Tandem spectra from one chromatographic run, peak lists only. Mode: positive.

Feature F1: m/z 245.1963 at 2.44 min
    120.1201	1000
    227.1142	417
    216.9994	334
    175.0726	310
    169.9908	189
    217.1350	172
    215.0678	169
    218.1527	168
    122.1323	147
    226.8573	135
    200.7719	128
    187.0120	128
    231.1665	109
    226.0133	108

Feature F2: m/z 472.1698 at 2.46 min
    444.2172	1000
    310.0926	670
    427.0565	515
    445.1419	442
    233.9357	436
    342.1956	415
    261.8936	381
    456.1451	366
    338.1304	335
    454.0848	323
    430.0393	313
    340.0471	292
    396.2564	255
    318.9800	245

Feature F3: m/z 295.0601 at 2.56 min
    191.0392	1000
    233.0331	348
    277.0959	347
    275.0189	265
    248.0224	146
    234.0795	141
    276.0223	120
    256.8984	112
    276.7576	107
    221.1215	96
    250.1135	89
    258.3057	87
    137.1362	86
    278.1518	83

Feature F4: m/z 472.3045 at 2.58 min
    444.1150	1000
    310.1567	951
    443.2343	700
    207.1383	565
    233.9351	486
    426.0960	473
    452.8958	433
    340.1378	420
    445.1880	417
    446.2982	377
    449.0155	347
    425.4209	346
    455.0441	331
    338.1552	313

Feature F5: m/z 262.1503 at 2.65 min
    235.0056	1000
    203.9081	889
    233.9759	827
    175.9734	494
    217.8765	410
    233.1235	356
    157.9393	300
    244.0606	252
    216.8478	207
    189.9157	205
    220.9908	189
    243.2123	182
    236.0833	167
    187.8971	156

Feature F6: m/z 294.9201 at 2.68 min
    275.0338	1000
    233.0436	542
    276.0081	406
    257.0249	247
    215.0071	197
    277.0152	180
    246.9960	160
    278.0290	158
    217.0300	139
    265.0494	136
    216.0043	86
    234.1337	83
    253.1486	79
    215.1809	68

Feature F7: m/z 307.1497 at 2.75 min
    275.0480	1000
    237.0281	793
    257.0701	476
    233.0088	353
    229.0238	246
    215.0153	218
    247.0663	185
    245.0602	161
    235.0990	147
    187.1239	137
    231.0181	104
    223.0434	98
    205.0387	93
    276.0257	87

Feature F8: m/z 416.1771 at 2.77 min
    245.0939	1000
    228.1129	380
    398.0255	161
    246.1533	118
    368.8430	117
    398.9907	80
    172.0895	79
    396.2793	63
    229.0993	62
    381.0136	61
    397.0145	60
    400.0847	54
    310.1016	53
    387.1808	53

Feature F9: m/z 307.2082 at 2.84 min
    236.9991	1000
    275.0270	985
    257.0356	535
    229.1219	343
    233.0328	249
    247.0618	207
    234.9702	207
    215.0548	201
    203.0455	187
    288.9880	155
    231.0040	146
    187.1286	136
    262.0030	105
    274.6971	85

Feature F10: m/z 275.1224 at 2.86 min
    257.0649	1000
    215.0195	615
    230.9877	329
    229.0450	328
    247.1189	327
    187.0650	207
    203.0022	201
    144.0876	138
    257.9680	135
    247.9881	130
    256.1523	129
    215.9747	128
    205.0000	125
    201.0148	118

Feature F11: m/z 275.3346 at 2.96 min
    257.0758	1000
    215.0098	915
    228.9902	480
    203.0745	478
    233.0757	281
    200.9914	275
    231.0614	253
    256.1922	194
    147.1190	192
    246.9618	192
    248.1018	165
    252.1910	164
    170.0844	157
    251.0331	157

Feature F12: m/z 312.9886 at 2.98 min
    295.1218	1000
    176.9996	817
    271.0418	787
    267.1589	748
    253.9710	590
    293.8622	573
    187.9682	508
    257.0971	436
    268.1111	397
    228.1565	397
    227.1272	364
    211.1319	305
    213.0900	294
    293.0935	291

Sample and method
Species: Fungi
Mass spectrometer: amaZon X
Preparation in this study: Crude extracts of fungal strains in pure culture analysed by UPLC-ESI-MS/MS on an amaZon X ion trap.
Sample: material: crude extract of pure fungal culture; setting: root endosphere isolate; method: UPLC-ESI-MS/MS, amaZon X
Project: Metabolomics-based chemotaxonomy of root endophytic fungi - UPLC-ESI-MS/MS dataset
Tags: Endophytes, Fungi
MassIVE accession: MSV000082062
